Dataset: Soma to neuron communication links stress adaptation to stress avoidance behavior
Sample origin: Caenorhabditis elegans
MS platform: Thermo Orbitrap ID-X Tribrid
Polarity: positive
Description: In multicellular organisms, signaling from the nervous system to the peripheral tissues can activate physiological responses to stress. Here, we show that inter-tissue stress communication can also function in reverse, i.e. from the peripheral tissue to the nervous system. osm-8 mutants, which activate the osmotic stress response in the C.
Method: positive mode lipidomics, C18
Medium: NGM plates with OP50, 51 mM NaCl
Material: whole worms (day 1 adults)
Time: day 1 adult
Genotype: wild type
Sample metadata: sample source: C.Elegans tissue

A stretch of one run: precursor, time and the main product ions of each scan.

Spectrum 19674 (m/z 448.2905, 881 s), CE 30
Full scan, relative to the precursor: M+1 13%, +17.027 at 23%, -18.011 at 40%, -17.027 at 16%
MAJOR (>30%):
52.4779 64.6650 71.6286 88.1118 212.8972 281.0541

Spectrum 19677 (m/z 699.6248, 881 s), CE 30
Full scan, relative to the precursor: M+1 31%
MAJOR (>30%):
125.3887 135.5740 314.2244

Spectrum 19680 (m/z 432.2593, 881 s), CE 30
MAJOR (>30%):
60.9670 88.1117 250.3107 263.9525 353.2999

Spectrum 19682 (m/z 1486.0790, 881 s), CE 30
MAJOR (>30%):
164.0084 361.2742 591.5302 592.5374 754.5383
MODERATE (10-30%):
184.0741 312.7050 325.2914 362.2784 384.4051 491.5440 540.8120 561.4866 593.5402 658.7982 711.4988 872.4906 1112.1274

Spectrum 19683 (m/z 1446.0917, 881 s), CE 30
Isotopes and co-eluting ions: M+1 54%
MAJOR (>30%):
171.8429 217.1020 327.1723 623.9704 841.7732 1195.7262

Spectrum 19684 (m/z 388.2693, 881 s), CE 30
MAJOR (>30%):
51.5963 52.2962 88.1117 118.8501 169.1752 371.6307

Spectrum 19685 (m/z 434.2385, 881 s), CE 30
MAJOR (>30%):
51.7859 71.4148 80.8034 93.5410 105.0322 123.7830 416.6939 431.2881

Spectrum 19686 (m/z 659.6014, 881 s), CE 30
MAJOR (>30%):
108.0881 133.0860 219.0744 419.8176 510.2220 642.8752

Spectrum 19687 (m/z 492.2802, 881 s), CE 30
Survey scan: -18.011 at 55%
MAJOR (>30%):
69.9940 79.0831 129.9651 150.9558 230.0168

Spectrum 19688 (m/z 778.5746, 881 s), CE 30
MAJOR (>30%):
184.0729 185.0766 361.2750
MODERATE (10-30%):
186.0797
MINOR (<10%):
121.1011 245.9232

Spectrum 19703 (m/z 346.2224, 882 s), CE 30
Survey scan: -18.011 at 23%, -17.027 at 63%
MAJOR (>30%):
52.8659 53.4840 58.2597 87.5658 90.5064

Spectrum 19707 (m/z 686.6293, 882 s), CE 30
MAJOR (>30%):
102.8377 135.0072

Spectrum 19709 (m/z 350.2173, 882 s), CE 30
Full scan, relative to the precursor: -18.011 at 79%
MAJOR (>30%):
57.7377 64.1150 127.5795 151.8899 231.2911

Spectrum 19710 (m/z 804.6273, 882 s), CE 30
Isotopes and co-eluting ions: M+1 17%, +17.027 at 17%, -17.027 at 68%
MAJOR (>30%):
184.0731 185.0765 186.0778
MINOR (<10%):
86.0962 187.0806

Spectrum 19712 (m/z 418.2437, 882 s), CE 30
MAJOR (>30%):
73.0656 75.9471 88.1119 163.1166 190.8742 328.7296

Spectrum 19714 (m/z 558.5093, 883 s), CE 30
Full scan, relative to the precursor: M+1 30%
MAJOR (>30%):
97.8560 118.0332 199.1569 310.1640 363.7197

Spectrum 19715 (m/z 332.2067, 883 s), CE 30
MAJOR (>30%):
115.7995 232.3437 238.4225 312.8234 327.5337

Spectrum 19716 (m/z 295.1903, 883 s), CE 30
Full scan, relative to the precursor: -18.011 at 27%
MAJOR (>30%):
69.7200 93.1434 103.7178 146.7424

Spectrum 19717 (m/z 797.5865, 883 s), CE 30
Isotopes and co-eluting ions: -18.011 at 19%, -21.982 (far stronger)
MAJOR (>30%):
146.9819 184.0730 592.5389 614.5272
MODERATE (10-30%):
86.0965 91.9954 123.1490 250.9786 318.8444 496.9001 503.6960 613.5222 672.1821 728.1555 738.5239 797.5940

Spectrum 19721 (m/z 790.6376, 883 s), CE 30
MAJOR (>30%):
184.0734
MODERATE (10-30%):
102.0547 135.9119 185.0760 610.5775

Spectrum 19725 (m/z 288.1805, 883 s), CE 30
MAJOR (>30%):
82.9952 88.0761 106.0863 181.1896

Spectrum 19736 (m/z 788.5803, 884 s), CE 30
MAJOR (>30%):
184.0731
MINOR (<10%):
86.0963 102.0548 619.5610

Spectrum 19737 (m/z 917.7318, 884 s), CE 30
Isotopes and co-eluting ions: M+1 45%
MAJOR (>30%):
184.0731
MODERATE (10-30%):
800.6097
MINOR (<10%):
300.0141 301.0128 504.3462 518.3627

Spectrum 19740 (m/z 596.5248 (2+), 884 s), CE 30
MAJOR (>30%):
299.2589 337.2733 561.4877
MODERATE (10-30%):
263.2870 578.7568 625.8597 760.1635

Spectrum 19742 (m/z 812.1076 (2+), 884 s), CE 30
MAJOR (>30%):
184.0732
MINOR (<10%):
185.0772 639.5337 763.5253 800.6259 822.5972 823.5947

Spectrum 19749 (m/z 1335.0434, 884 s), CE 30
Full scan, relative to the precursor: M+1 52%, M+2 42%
MAJOR (>30%):
150.1447 1114.4904

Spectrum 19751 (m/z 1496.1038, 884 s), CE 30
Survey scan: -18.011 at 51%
MAJOR (>30%):
361.2728 603.5341
MODERATE (10-30%):
311.2952 392.2917
MINOR (<10%):
184.0760 601.8536 604.5396 696.6485

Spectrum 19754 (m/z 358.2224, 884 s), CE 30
MAJOR (>30%):
59.2763 60.0795 78.1951 78.8489 98.0631 123.7249 228.6997

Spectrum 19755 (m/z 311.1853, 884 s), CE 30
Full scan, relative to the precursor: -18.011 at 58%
MAJOR (>30%):
55.2034 72.5102 83.3099 307.7080

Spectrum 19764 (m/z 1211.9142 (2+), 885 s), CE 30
MAJOR (>30%):
184.0730
MODERATE (10-30%):
639.5344 763.5202 800.6176 822.6024 823.5994
MINOR (<10%):
185.0761 504.3496 518.3573 617.5429 640.5369 670.7676 764.5255 801.6273 824.6113 1097.6056 1211.9258 1353.7723

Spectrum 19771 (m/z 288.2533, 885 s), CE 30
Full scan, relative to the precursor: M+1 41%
MAJOR (>30%):
53.0069 88.0757 106.0863 147.9122 268.9712

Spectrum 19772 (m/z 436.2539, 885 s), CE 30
MAJOR (>30%):
100.4379 101.8346 103.2747 107.9072 149.0229 183.0184 210.5554 237.5025

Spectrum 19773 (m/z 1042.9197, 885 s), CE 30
MAJOR (>30%):
386.9464 401.3388 585.3157 695.7640

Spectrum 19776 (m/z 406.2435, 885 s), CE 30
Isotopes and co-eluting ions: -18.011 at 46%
MAJOR (>30%):
67.5231 99.8459 200.8257

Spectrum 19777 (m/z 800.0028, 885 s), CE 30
MAJOR (>30%):
184.0734

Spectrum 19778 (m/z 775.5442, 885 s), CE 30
MAJOR (>30%):
184.0733
MINOR (<10%):
185.0765

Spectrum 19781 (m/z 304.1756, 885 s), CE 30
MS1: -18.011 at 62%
MAJOR (>30%):
105.9880 112.2388 176.2859 236.9224

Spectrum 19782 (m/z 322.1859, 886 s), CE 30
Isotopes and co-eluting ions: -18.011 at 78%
MAJOR (>30%):
50.3321 52.4253 61.1183 91.6818 94.5572 94.6273 101.9370 123.5239 173.9484 181.4028 187.1466

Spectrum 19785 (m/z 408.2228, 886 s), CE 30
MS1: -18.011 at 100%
MAJOR (>30%):
63.0117 90.9317 99.9408 104.1070 172.9508 229.8914 286.1241

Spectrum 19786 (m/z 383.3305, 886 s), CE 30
MAJOR (>30%):
383.3338
MODERATE (10-30%):
59.5689 61.0412

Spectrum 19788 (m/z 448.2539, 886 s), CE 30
MAJOR (>30%):
58.4111 58.6003 58.9582 62.4723 91.4749 103.9454 105.2214 105.2303 120.7164 245.6963 433.0959

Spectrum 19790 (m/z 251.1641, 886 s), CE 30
MAJOR (>30%):
53.9860 102.8002 115.2674 174.9834 183.0245

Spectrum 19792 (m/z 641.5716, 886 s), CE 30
MAJOR (>30%):
119.0855 210.9061 251.2011 253.9529 285.9677 303.8591 521.2247

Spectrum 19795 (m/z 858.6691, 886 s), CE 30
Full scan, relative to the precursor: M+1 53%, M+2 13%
MAJOR (>30%):
184.0733
MINOR (<10%):
800.6159

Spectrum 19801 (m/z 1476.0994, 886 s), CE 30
MAJOR (>30%):
591.5336 603.5336
MINOR (<10%):
457.2348 672.9052 699.4105 1288.4353 1468.5020

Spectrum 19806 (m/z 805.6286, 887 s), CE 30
MAJOR (>30%):
184.0732 185.0770 186.0775
MINOR (<10%):
149.9608 187.0802 227.9902 280.1726 339.6883

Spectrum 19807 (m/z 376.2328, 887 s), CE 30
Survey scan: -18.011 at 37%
MAJOR (>30%):
50.3042 53.8506 54.4462 57.1627 203.5283

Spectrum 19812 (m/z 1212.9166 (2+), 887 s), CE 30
MAJOR (>30%):
184.0729
MODERATE (10-30%):
504.3459 518.3613 618.5565 639.5302 640.5366 763.5234 800.6237 822.5967 823.6042
MINOR (<10%):
185.0782 200.6878 505.3422 824.6040 899.2359 1012.3130 1212.9137 2316.2144

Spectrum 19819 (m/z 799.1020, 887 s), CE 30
MAJOR (>30%):
184.0731
MINOR (<10%):
86.0963 146.9817

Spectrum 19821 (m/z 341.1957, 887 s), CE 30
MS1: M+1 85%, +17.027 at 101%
MAJOR (>30%):
55.0589 66.1620 71.6422 105.8281 144.4469 162.1477 236.5750

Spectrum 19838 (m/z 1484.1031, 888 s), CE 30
MAJOR (>30%):
205.6925 353.5628 429.8729 591.5373 655.1137

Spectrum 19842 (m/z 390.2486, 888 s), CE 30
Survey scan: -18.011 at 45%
MAJOR (>30%):
149.0229
MODERATE (10-30%):
71.0855 149.0367 207.9343 333.8202

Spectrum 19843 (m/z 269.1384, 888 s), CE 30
MAJOR (>30%):
54.0243 54.7564 88.9645 109.1012 198.5811

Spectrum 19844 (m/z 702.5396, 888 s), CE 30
MAJOR (>30%):
89.0598 133.0861 147.8271 325.2742
MODERATE (10-30%):
110.0900 177.1120 272.8943 433.9810 516.8140

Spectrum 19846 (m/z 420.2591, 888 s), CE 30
MAJOR (>30%):
77.9183 125.1154 248.3121 274.2080 293.6958

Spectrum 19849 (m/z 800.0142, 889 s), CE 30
MAJOR (>30%):
184.0733

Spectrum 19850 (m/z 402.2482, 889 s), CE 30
MAJOR (>30%):
52.4020 88.1122 124.7069 181.1925

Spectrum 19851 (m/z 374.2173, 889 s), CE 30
MAJOR (>30%):
64.3574 77.4423 87.2391 88.1122 98.3058 169.0874 199.6908

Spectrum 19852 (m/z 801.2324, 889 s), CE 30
MAJOR (>30%):
184.0733
MINOR (<10%):
185.0764

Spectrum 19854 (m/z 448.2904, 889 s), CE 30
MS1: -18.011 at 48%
MAJOR (>30%):
85.3331 88.1118 204.2402 410.2972

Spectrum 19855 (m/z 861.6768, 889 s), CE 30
MAJOR (>30%):
184.0731
MODERATE (10-30%):
185.0774 186.0771 362.8152 760.2094
MINOR (<10%):
303.2761

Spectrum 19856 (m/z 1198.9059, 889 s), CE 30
MAJOR (>30%):
184.0730
MODERATE (10-30%):
146.9819 244.9028 335.8296

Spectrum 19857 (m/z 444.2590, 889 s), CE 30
MAJOR (>30%):
81.2373 119.3762 126.0878 134.7371

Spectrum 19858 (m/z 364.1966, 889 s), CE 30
MAJOR (>30%):
73.4730 99.0446 134.7384 152.3380 157.5734 195.7193 202.8719

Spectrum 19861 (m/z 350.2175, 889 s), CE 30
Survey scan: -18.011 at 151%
MAJOR (>30%):
50.5793 52.9847 61.6142 68.6686 76.3009 319.3365

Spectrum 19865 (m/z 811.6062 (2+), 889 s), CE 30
MAJOR (>30%):
184.0730
MODERATE (10-30%):
639.5316 822.5937
MINOR (<10%):
184.0525 185.0766 504.3454 518.3601 617.5522 640.5377 763.5270 764.5311 800.6168 811.6017 823.6002

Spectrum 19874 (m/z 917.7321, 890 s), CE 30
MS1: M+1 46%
MAJOR (>30%):
184.0731
MINOR (<10%):
184.0523 300.0157 301.0118 504.3479 518.3619 800.6208

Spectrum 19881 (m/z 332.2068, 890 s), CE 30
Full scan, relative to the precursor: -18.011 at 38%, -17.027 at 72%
MAJOR (>30%):
52.2878 64.3029 72.1389 103.9039 127.0726

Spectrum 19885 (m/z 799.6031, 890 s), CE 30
MAJOR (>30%):
184.0733

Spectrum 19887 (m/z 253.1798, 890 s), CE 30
MAJOR (>30%):
60.6797 70.4667 77.6670 114.3280 141.5246 193.1253

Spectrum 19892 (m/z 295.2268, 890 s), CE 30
MAJOR (>30%):
123.0799 176.9618 239.2216

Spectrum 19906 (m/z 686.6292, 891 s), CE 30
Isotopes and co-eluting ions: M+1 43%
MAJOR (>30%):
113.0598 132.8799 306.8216 337.7241 356.1309

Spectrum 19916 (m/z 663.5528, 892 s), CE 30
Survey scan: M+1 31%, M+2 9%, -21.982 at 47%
MAJOR (>30%):
495.2656 551.3279 663.5558
MODERATE (10-30%):
439.2025 496.2674 607.3923
MINOR (<10%):
383.1432 440.2057 495.3596 552.3318 603.5296 608.3944 614.3091

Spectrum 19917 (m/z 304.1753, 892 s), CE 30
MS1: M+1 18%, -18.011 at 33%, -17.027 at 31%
MAJOR (>30%):
59.9912 60.7961 66.1613 107.5045 115.5083 139.9782 156.1276 216.7102 284.3881
